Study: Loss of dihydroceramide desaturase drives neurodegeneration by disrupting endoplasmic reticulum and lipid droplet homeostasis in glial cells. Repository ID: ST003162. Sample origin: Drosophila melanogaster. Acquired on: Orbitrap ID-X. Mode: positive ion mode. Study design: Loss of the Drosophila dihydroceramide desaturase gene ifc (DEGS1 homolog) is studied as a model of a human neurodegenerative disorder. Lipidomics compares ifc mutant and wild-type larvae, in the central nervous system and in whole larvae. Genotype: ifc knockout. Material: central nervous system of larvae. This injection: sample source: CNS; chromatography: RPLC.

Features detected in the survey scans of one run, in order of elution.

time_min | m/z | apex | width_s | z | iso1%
5.97 | 445.120 | 4.5e4 | 6 | 1 | 31
5.97 | 508.189 | 1.1e5 | 6 | 1 | 38
5.97 | 371.101 | 7.5e4 | 5 | 1 | 22
5.97 | 299.062 | 6.5e4 | 5 | - | -
5.97 | 297.083 | 4.7e4 | 5 | - | -
5.98 | 463.131 | 9.3e4 | 6 | 1 | 37
5.99 | 382.368 | 9.1e4 | 7 | 1 | 27
6.01 | 574.317 | 1.5e5 | 7 | - | -
6.01 | 589.327 | 6.5e4 | 8 | 1 | 45
6.02 | 645.390 | 5.1e4 | 6 | 1 | 40
6.03 | 397.201 | 6.4e4 | 8 | 1 | 24
6.03 | 575.320 | 4.7e4 | 6 | - | -
6.07 | 428.374 | 9.5e4 | 9 | 1 | 29
6.14 | 430.389 | 6.2e4 | 7 | - | -
6.24 | 400.379 | 1.2e5 | 8 | 1 | 25
6.30 | 808.578 | 4.6e4 | 5 | 1 | 47
6.31 | 650.439 | 7.5e4 | 12 | - | -
6.37 | 423.247 | 1.1e5 | 9 | - | -
6.40 | 764.552 | 7.3e4 | 6 | 1 | 48
6.51 | 720.526 | 1.1e5 | 6 | 1 | 44
6.53 | 374.363 | 2.4e5 | 12 | 1 | 22
6.61 | 676.500 | 1.5e5 | 5 | 1 | 39
6.61 | 515.351 | 6.4e4 | 6 | 1 | 34
6.67 | 609.396 | 1.0e5 | 11 | - | -
6.67 | 567.364 | 4.3e4 | 7 | 1 | 27
6.67 | 482.324 | 2.0e5 | 7 | - | -
6.69 | 483.328 | 5.0e4 | 6 | - | -
6.71 | 503.369 | 5.6e4 | 5 | 1 | 22
6.71 | 441.321 | 5.4e4 | 6 | 1 | 27
6.71 | 381.300 | 1.4e5 | 5 | 1 | 23
6.71 | 546.437 | 6.5e4 | 6 | 1 | 36
6.72 | 632.473 | 1.6e5 | 6 | 1 | 40
6.72 | 476.358 | 6.7e4 | 6 | 1 | 24
6.72 | 660.505 | 4.4e4 | 5 | 1 | 44
6.76 | 450.379 | 8.4e4 | 7 | - | -
6.76 | 277.927 | 4.2e4 | 200 | - | -
6.83 | 616.478 | 5.2e4 | 6 | 1 | 46
6.84 | 588.447 | 1.5e5 | 7 | 1 | 37
6.93 | 695.359 | 1.5e5 | 6 | 1 | 34
6.93 | 659.287 | 1.4e5 | 6 | 1 | 32
6.93 | 1318.661 | 1.3e5 | 4 | 1 | 81
6.93 | 752.442 | 1.2e5 | 6 | 1 | 44
6.93 | 696.379 | 5.0e4 | 5 | 1 | 38
6.93 | 835.251 | 4.3e4 | 6 | - | -
6.93 | 708.379 | 3.9e4 | 5 | 1 | 52
6.93 | 861.506 | 3.8e4 | 6 | 1 | 43
6.94 | 888.526 | 5.0e4 | 6 | 1 | 61
6.94 | 1290.630 | 4.7e4 | 4 | 1 | 75
6.94 | 874.511 | 4.7e4 | 5 | 1 | 66
6.94 | 1374.723 | 4.2e4 | 3 | 1 | 58
6.95 | 674.463 | 2.3e5 | 6 | 1 | 41
6.95 | 1360.708 | 4.3e4 | 4 | 1 | 72
6.95 | 668.348 | 4.9e4 | 6 | - | -
6.97 | 544.421 | 1.2e5 | 6 | 1 | 41
6.98 | 572.452 | 8.1e4 | 6 | 1 | 41
6.98 | 354.337 | 4.9e4 | 8 | 1 | 25
7.05 | 634.408 | 4.8e4 | 12 | - | -
7.08 | 528.426 | 7.8e4 | 6 | 1 | 32
7.10 | 500.395 | 7.3e4 | 6 | 1 | 31
7.11 | 282.906 | 4.1e4 | 144 | - | -
7.20 | 714.605 | 5.4e4 | 4 | 1 | 37
7.21 | 476.395 | 8.6e4 | 7 | 1 | 31
7.21 | 484.400 | 5.2e4 | 6 | - | -
7.22 | 448.363 | 4.1e4 | 20 | 1 | 25
7.31 | 628.500 | 4.2e4 | 9 | - | -
7.38 | 456.828 | 5.0e4 | 134 | - | -
7.40 | 584.473 | 5.2e4 | 10 | - | -
7.49 | 474.415 | 3.9e4 | 7 | - | -
7.50 | 441.442 | 6.8e4 | 5 | 1 | 24
7.53 | 336.326 | 2.9e5 | 6 | 1 | 26
7.53 | 540.447 | 6.3e4 | 10 | - | -
7.53 | 376.319 | 6.2e4 | 5 | 1 | 24
7.53 | 319.300 | 5.7e4 | 5 | 1 | 27
7.55 | 733.619 | 2.5e5 | 6 | 1 | 29
7.55 | 897.454 | 3.8e4 | 5 | 1 | 52
7.56 | 415.237 | 1.7e5 | 7 | 1 | 26
7.56 | 331.284 | 1.0e5 | 6 | - | -
7.57 | 713.585 | 7.2e4 | 6 | 1 | 33
7.57 | 545.195 | 2.4e5 | 8 | 1 | 24
7.57 | 353.266 | 1.7e5 | 6 | - | -
7.57 | 686.574 | 1.2e5 | 5 | 1 | 44
7.57 | 376.342 | 1.1e5 | 6 | - | -
7.57 | 683.543 | 8.8e4 | 6 | 1 | 42
7.57 | 709.540 | 7.7e4 | 5 | 1 | 34
7.57 | 765.123 | 7.1e4 | 9 | 1 | 27
7.57 | 875.472 | 6.0e4 | 6 | 1 | 45
7.57 | 529.218 | 5.3e4 | 6 | - | -
7.57 | 745.514 | 5.2e4 | 4 | 1 | 43
7.57 | 520.355 | 4.8e4 | 6 | - | -
7.57 | 787.105 | 4.7e4 | 9 | - | -
7.58 | 313.274 | 1.7e5 | 6 | 1 | 21
7.58 | 713.609 | 1.6e5 | 6 | - | -
7.58 | 691.529 | 1.5e5 | 4 | 1 | 39
7.58 | 731.619 | 1.4e5 | 6 | - | -
7.58 | 704.585 | 9.9e4 | 5 | 1 | 40
7.58 | 573.194 | 7.0e4 | 7 | - | -
7.59 | 770.809 | 2.3e5 | 617 | - | -
7.59 | 567.177 | 1.7e5 | 8 | 1 | 25
7.59 | 743.141 | 5.4e4 | 8 | - | -
7.63 | 352.233 | 3.8e4 | 12 | - | -
7.63 | 448.291 | 1.5e5 | 48 | - | -
7.63 | 530.348 | 1.4e5 | 12 | 1 | 33
7.64 | 225.207 | 7.7e4 | 21 | - | -
7.65 | 253.239 | 4.4e4 | 10 | - | -
7.66 | 496.421 | 5.7e4 | 13 | 1 | 31
7.78 | 532.421 | 4.4e4 | 8 | 1 | 26
7.80 | 468.345 | 2.4e5 | 7 | 1 | 25
7.90 | 711.505 | 5.3e4 | 5 | 2 | 83
7.93 | 436.400 | 4.0e4 | 9 | - | -
7.99 | 689.492 | 6.0e4 | 6 | 2 | 69
8.03 | 667.479 | 6.8e4 | 6 | 2 | 83
8.04 | 462.967 | 5.1e4 | 5 | - | -
8.13 | 645.466 | 8.4e4 | 5 | 2 | 64
8.15 | 473.431 | 8.6e4 | 6 | 1 | 28
8.16 | 430.364 | 7.3e4 | 6 | - | -
8.18 | 228.196 | 7.6e4 | 8 | 1 | 14
8.19 | 487.447 | 4.0e4 | 7 | 1 | 29
8.20 | 623.453 | 8.8e4 | 6 | 2 | 70
8.20 | 462.967 | 3.8e4 | 6 | - | -
8.22 | 588.447 | 3.0e5 | 6 | 1 | 33
8.22 | 602.463 | 1.4e5 | 6 | 1 | 39
8.22 | 574.431 | 7.2e4 | 7 | - | -
8.23 | 545.380 | 5.9e4 | 6 | - | -
8.23 | 381.300 | 4.1e4 | 6 | - | -
8.24 | 410.399 | 6.0e4 | 9 | 1 | 30
8.25 | 466.426 | 1.9e5 | 7 | 1 | 32
8.28 | 601.440 | 8.5e4 | 6 | 1 | 26
8.30 | 601.941 | 5.9e4 | 7 | - | -
8.36 | 519.139 | 4.0e4 | 6 | 1 | 34
8.37 | 355.070 | 1.3e5 | 6 | 1 | 23
8.37 | 372.101 | 8.1e4 | 5 | 1 | 12
8.37 | 537.150 | 6.6e4 | 5 | 1 | 42
8.37 | 579.427 | 8.4e4 | 7 | 2 | 62
8.39 | 462.967 | 3.9e4 | 3 | - | -
8.41 | 253.239 | 6.2e4 | 14 | - | -
8.41 | 456.405 | 5.7e4 | 11 | - | -
8.46 | 557.414 | 7.8e4 | 7 | 2 | 67
8.48 | 462.967 | 5.3e4 | 3 | - | -
8.53 | 1166.699 | 4.4e4 | 324 | - | -
8.54 | 1052.767 | 4.0e4 | 6 | 1 | 55
8.54 | 535.400 | 7.7e4 | 7 | 2 | 66
8.56 | 816.540 | 4.7e4 | 5 | 2 | 118
8.63 | 513.387 | 7.9e4 | 5 | 2 | 46
8.63 | 421.288 | 4.8e4 | 6 | 1 | 28
8.64 | 484.436 | 1.7e5 | 7 | 1 | 31
8.64 | 1008.740 | 5.1e4 | 5 | 1 | 60
8.65 | 462.967 | 5.7e4 | 2 | - | -
8.66 | 794.526 | 8.5e4 | 6 | 2 | 93
8.69 | 473.431 | 7.0e4 | 6 | 1 | 32
8.70 | 228.196 | 7.0e4 | 9 | 1 | 18
8.71 | 430.364 | 5.6e4 | 6 | 1 | 30
8.73 | 491.374 | 5.0e4 | 6 | 2 | 68
8.74 | 964.714 | 5.5e4 | 6 | - | -
8.75 | 377.262 | 4.3e4 | 6 | 1 | 20
8.78 | 772.513 | 1.3e5 | 6 | 2 | 92
8.79 | 632.492 | 5.5e4 | 5 | - | -
8.80 | 545.387 | 6.3e4 | 5 | 1 | 30
8.80 | 590.445 | 4.8e4 | 5 | 1 | 33
8.80 | 646.508 | 4.2e4 | 5 | 1 | 36
8.82 | 634.508 | 4.8e4 | 5 | 1 | 44
8.82 | 510.436 | 4.5e4 | 11 | 1 | 33
8.82 | 648.523 | 3.9e4 | 5 | 1 | 42
8.83 | 547.403 | 8.7e4 | 5 | 1 | 37
8.83 | 920.688 | 6.8e4 | 6 | - | -
8.83 | 592.461 | 4.7e4 | 5 | 1 | 33
8.90 | 750.500 | 1.6e5 | 6 | 2 | 96
8.91 | 636.424 | 1.7e5 | 9 | 1 | 37
8.91 | 413.320 | 4.2e4 | 6 | 1 | 34
8.92 | 543.383 | 8.7e4 | 6 | 1 | 41
8.92 | 588.441 | 3.9e4 | 6 | 1 | 38
8.94 | 876.662 | 7.4e4 | 6 | 1 | 50
8.98 | 1028.684 | 4.3e4 | 132 | - | -
8.98 | 466.410 | 4.0e4 | 50 | 1 | 36
8.99 | 421.195 | 8.8e4 | 6 | 1 | 28
9.00 | 253.239 | 5.8e4 | 16 | - | -
9.00 | 728.487 | 2.3e5 | 6 | - | -
9.02 | 728.988 | 1.9e5 | 6 | 2 | 45
9.03 | 832.636 | 6.5e4 | 7 | 1 | 58
9.04 | 225.207 | 1.4e5 | 20 | - | -
9.07 | 547.403 | 5.5e4 | 5 | - | -
9.13 | 590.445 | 3.9e4 | 6 | - | -
9.13 | 632.492 | 4.4e4 | 5 | 1 | 39
9.13 | 545.387 | 4.0e4 | 6 | - | -
9.14 | 706.474 | 3.2e5 | 6 | 2 | 74
9.15 | 416.345 | 6.4e4 | 7 | 1 | 16
9.15 | 341.305 | 5.6e4 | 7 | 1 | 28
9.17 | 450.379 | 8.7e4 | 7 | 1 | 28
9.17 | 788.610 | 6.4e4 | 6 | 1 | 48
9.17 | 415.342 | 2.6e5 | 7 | - | -
9.17 | 433.352 | 4.2e4 | 7 | 1 | 26
9.18 | 455.334 | 1.6e5 | 7 | 1 | 29
9.23 | 682.363 | 1.5e5 | 6 | - | -
9.24 | 738.426 | 8.8e4 | 6 | 1 | 48
9.24 | 654.332 | 9.7e4 | 5 | - | -
9.24 | 724.410 | 9.0e4 | 6 | 1 | 44
9.25 | 683.367 | 5.5e4 | 6 | 1 | 24
9.26 | 1350.887 | 5.9e4 | 6 | 1 | 82
9.27 | 445.120 | 1.2e5 | 6 | 1 | 29
9.27 | 744.583 | 5.8e4 | 7 | 1 | 46
9.28 | 494.173 | 4.5e4 | 6 | 1 | 32
